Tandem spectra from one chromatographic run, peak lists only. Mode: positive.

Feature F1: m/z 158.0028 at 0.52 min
ms2:
  78.9976: 25
  97.0080: 57
  106.9922: 97
  125.0026: 100

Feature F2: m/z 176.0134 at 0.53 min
ms2:
  78.9977: 9
  97.0081: 33
  106.9923: 68
  125.0027: 100
  158.0029: 33
  176.0135: 11

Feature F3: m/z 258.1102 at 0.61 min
ms2:
  86.0970: 9
  104.1074: 100
  125.0000: 11
  184.0733: 7
  258.1100: 17

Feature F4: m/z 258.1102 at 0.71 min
ms2:
  86.0970: 7
  104.1074: 100
  125.0000: 11
  184.0733: 7
  258.1103: 17

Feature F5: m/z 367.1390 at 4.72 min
ms2:
  107.0858: 37
  109.0652: 40
  119.0857: 33
  133.1011: 31
  145.1011: 36
  157.1014: 35
  166.0232: 31
  171.1167: 43
  173.0964: 45
  177.0922: 32
  187.1118: 44
  199.1118: 39
  201.0914: 32
  211.1120: 37
  213.1277: 32
  215.1070: 52
  217.1225: 34
  229.1216: 63
  239.1079: 33
  241.1226: 35
  243.1009: 37
  243.1379: 36
  257.1171: 78
  259.1334: 42
  261.1118: 39
  275.1285: 55
  285.1125: 63
  285.1487: 59
  303.1231: 98
  303.1595: 51
  321.1337: 71
  331.1180: 57
  331.1548: 55
  349.1290: 100
  349.1665: 53
  350.1634: 31

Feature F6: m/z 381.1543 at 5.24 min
ms2:
  101.0602: 34
  105.0702: 100
  107.0859: 34
  109.0650: 33
  109.1015: 34
  119.0858: 66
  133.1014: 33
  135.0805: 32
  145.1013: 47
  171.1165: 41
  173.0959: 42
  185.1325: 32
  199.1114: 34
  203.1060: 33
  215.1070: 47
  229.1223: 52
  229.1582: 38
  236.0687: 32
  243.1377: 42
  253.1232: 36
  255.1382: 36
  257.1172: 52
  271.1332: 72
  275.1281: 40
  289.1440: 45
  299.1283: 77
  299.1646: 40
  317.1389: 100
  317.1750: 37
  335.1493: 53
  345.1334: 71
  345.1708: 55
  346.1333: 32
  363.1440: 92
  363.1827: 35
  364.1407: 36

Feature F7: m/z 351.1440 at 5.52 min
ms2:
  84.0815: 23
  107.0859: 26
  119.0858: 31
  133.1012: 26
  143.0856: 23
  145.1014: 27
  157.1012: 34
  159.1169: 29
  161.0958: 25
  171.1166: 39
  173.0962: 30
  185.1324: 25
  187.1122: 26
  199.1116: 37
  203.1066: 24
  213.1273: 38
  217.1219: 35
  227.1068: 36
  227.1426: 26
  231.1374: 26
  241.1222: 45
  243.1378: 30
  245.1173: 44
  259.1326: 41
  269.1178: 41
  269.1538: 32
  287.1284: 57
  287.1645: 40
  291.1236: 23
  305.1389: 57
  315.1230: 44
  315.1596: 42
  333.1340: 74
  333.1712: 52
  334.1695: 24
  351.1429: 100

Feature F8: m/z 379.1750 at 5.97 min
ms2:
  93.0703: 19
  95.0497: 18
  107.0860: 19
  109.0651: 22
  119.0857: 22
  121.1015: 18
  135.0805: 19
  147.0808: 19
  157.1013: 22
  159.0806: 17
  161.0961: 20
  171.1170: 24
  173.0961: 22
  185.0963: 17
  187.1117: 19
  203.1062: 17
  213.1276: 20
  227.1071: 20
  227.1426: 18
  241.1223: 25
  255.1384: 31
  269.1540: 34
  273.1493: 23
  287.1288: 18
  287.1645: 21
  297.1489: 34
  301.1438: 24
  315.1594: 60
  325.1436: 19
  333.1329: 19
  333.1706: 32
  343.1545: 46
  361.1270: 22
  361.1667: 62
  362.1648: 21
  379.1791: 100

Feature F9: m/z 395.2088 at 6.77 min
ms2:
  81.0706: 19
  93.0703: 23
  95.0497: 23
  95.0861: 33
  105.0702: 21
  107.0860: 37
  109.0654: 21
  109.1015: 26
  119.0857: 28
  121.1014: 18
  123.0806: 18
  133.1013: 29
  135.0804: 38
  145.1013: 23
  147.0804: 20
  149.0960: 23
  153.0910: 23
  157.1008: 18
  159.1168: 19
  161.0961: 55
  171.1169: 18
  173.0957: 24
  177.0910: 22
  187.1116: 19
  271.1332: 18
  285.1487: 22
  313.1435: 24
  331.1542: 30
  349.1644: 24
  359.1496: 26
  359.1858: 24
  360.1488: 21
  377.1601: 25
  377.2046: 22
  378.1623: 20
  395.2092: 100

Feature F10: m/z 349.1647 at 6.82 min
ms2:
  81.0705: 63
  84.0814: 46
  93.0704: 46
  95.0497: 34
  95.0859: 33
  105.0702: 32
  107.0859: 38
  109.0652: 34
  119.0858: 43
  121.1014: 31
  133.1012: 34
  135.0804: 34
  139.0754: 34
  145.1015: 33
  149.0962: 30
  151.0753: 40
  153.0910: 31
  157.1012: 36
  161.0958: 36
  171.1168: 43
  177.0911: 47
  189.0928: 32
  225.1275: 33
  229.1228: 35
  243.1376: 47
  257.1543: 50
  267.1385: 33
  271.1337: 31
  285.1490: 79
  289.1432: 35
  303.1579: 74
  313.1438: 45
  313.1801: 47
  331.1543: 97
  331.1909: 76
  349.1649: 100

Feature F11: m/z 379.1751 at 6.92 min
ms2:
  81.0705: 41
  93.0703: 37
  95.0497: 38
  95.0860: 34
  105.0703: 35
  107.0858: 40
  109.0653: 39
  119.0858: 39
  131.0855: 36
  133.1014: 52
  135.0805: 42
  145.1014: 35
  147.0803: 41
  157.1012: 39
  159.0801: 34
  171.1166: 33
  173.0964: 33
  227.1437: 33
  241.1212: 36
  255.1378: 50
  269.1538: 47
  273.1485: 33
  283.1332: 36
  287.1642: 33
  297.1487: 49
  301.1433: 44
  315.1593: 80
  319.1533: 38
  333.1703: 57
  343.1535: 58
  343.1908: 36
  344.1568: 45
  361.1649: 85
  361.2053: 35
  362.1668: 61
  379.1728: 100

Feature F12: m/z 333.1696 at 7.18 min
ms2:
  81.0706: 30
  84.0814: 64
  93.0704: 32
  95.0861: 29
  105.0702: 26
  107.0859: 26
  109.0652: 30
  109.1015: 31
  119.0859: 39
  123.0808: 26
  130.0499: 32
  131.0858: 31
  133.1014: 29
  135.0807: 27
  143.0856: 31
  145.1012: 28
  157.1014: 37
  159.1171: 29
  161.0961: 30
  171.1169: 37
  173.0965: 29
  185.1329: 30
  187.1119: 28
  213.1274: 33
  227.1425: 32
  241.1587: 32
  255.1384: 33
  269.1541: 59
  273.1491: 26
  287.1299: 26
  287.1647: 55
  297.1486: 35
  315.1225: 26
  315.1595: 74
  315.1957: 33
  333.1723: 100

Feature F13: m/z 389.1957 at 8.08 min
ms2:
  79.0548: 14
  81.0706: 22
  83.0497: 16
  86.0969: 19
  91.0548: 18
  93.0704: 19
  95.0861: 25
  100.0996: 17
  105.0703: 24
  107.0861: 24
  109.0654: 21
  109.1015: 16
  119.0858: 20
  121.0650: 20
  121.1015: 23
  123.0805: 16
  131.0855: 15
  133.1014: 23
  135.0804: 22
  145.1009: 18
  147.0806: 16
  149.0963: 19
  157.1014: 15
  159.1163: 22
  161.0962: 19
  171.1163: 23
  173.0963: 22
  185.1331: 14
  199.1117: 15
  297.1855: 14
  325.1806: 20
  343.1914: 24
  353.1760: 28
  371.1851: 49
  371.2232: 15
  389.1953: 100

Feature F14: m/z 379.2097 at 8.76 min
ms2:
  79.0549: 10
  81.0706: 16
  91.0549: 10
  93.0704: 12
  95.0496: 15
  95.0861: 15
  105.0702: 12
  107.0861: 15
  109.0654: 11
  109.1014: 13
  119.0856: 17
  121.0655: 9
  121.1015: 17
  123.0811: 9
  131.0861: 9
  133.1017: 13
  137.0966: 9
  143.0861: 9
  145.1011: 14
  147.0807: 9
  147.1174: 10
  149.0961: 11
  157.1011: 12
  159.1173: 10
  161.0966: 11
  163.1122: 8
  165.0915: 10
  171.1177: 9
  175.1123: 8
  187.1123: 8
  315.1975: 10
  343.1532: 9
  343.1916: 10
  361.1651: 9
  361.2018: 14
  379.2099: 100

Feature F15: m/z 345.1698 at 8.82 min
ms2:
  79.0548: 19
  81.0705: 26
  91.0547: 25
  93.0703: 50
  95.0496: 22
  95.0859: 23
  105.0704: 25
  107.0860: 59
  109.0652: 22
  109.1015: 22
  119.0858: 33
  125.0963: 23
  131.0853: 26
  133.1012: 25
  135.0805: 27
  135.1171: 29
  137.0598: 25
  143.0855: 22
  145.1010: 27
  147.0807: 20
  149.0597: 19
  155.0704: 27
  155.1065: 19
  157.1010: 23
  159.0801: 18
  159.1172: 22
  171.1170: 21
  173.0962: 20
  211.1805: 45
  273.1121: 20
  285.1485: 20
  299.1639: 31
  309.1486: 18
  327.1585: 36
  327.1953: 35
  345.1681: 100

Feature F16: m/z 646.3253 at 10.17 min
ms2:
  79.0548: 60
  81.0705: 81
  91.0547: 77
  93.0704: 88
  95.0861: 75
  104.1075: 65
  105.0702: 64
  107.0859: 74
  109.1017: 44
  117.0702: 57
  119.0857: 88
  121.1013: 78
  129.0703: 45
  131.0856: 100
  133.1014: 88
  135.0805: 49
  135.1169: 54
  143.0856: 52
  145.1011: 80
  147.1169: 60
  157.1011: 53
  159.1169: 65
  161.1323: 45
  169.1012: 59
  171.1168: 86
  173.1326: 54
  183.1164: 42
  184.0734: 54
  185.1325: 61
  199.1480: 42
  211.1480: 42
  213.1635: 39
  223.1483: 46
  227.1792: 40
  293.2263: 78
  311.2362: 89

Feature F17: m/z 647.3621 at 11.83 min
ms2:
  81.0707: 11
  95.0862: 10
  96.0896: 3
  97.1020: 5
  109.1017: 5
  112.9083: 3
  121.1015: 6
  135.1174: 5
  647.3636: 100

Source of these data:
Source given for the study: environmental samples
Instrument: Q Exactive
Preparation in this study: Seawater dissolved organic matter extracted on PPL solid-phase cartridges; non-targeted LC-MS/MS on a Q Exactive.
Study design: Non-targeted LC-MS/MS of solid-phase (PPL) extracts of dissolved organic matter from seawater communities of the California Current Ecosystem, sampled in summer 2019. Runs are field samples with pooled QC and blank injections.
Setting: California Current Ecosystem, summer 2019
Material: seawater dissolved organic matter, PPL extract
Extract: PPL solid-phase extraction
Dataset: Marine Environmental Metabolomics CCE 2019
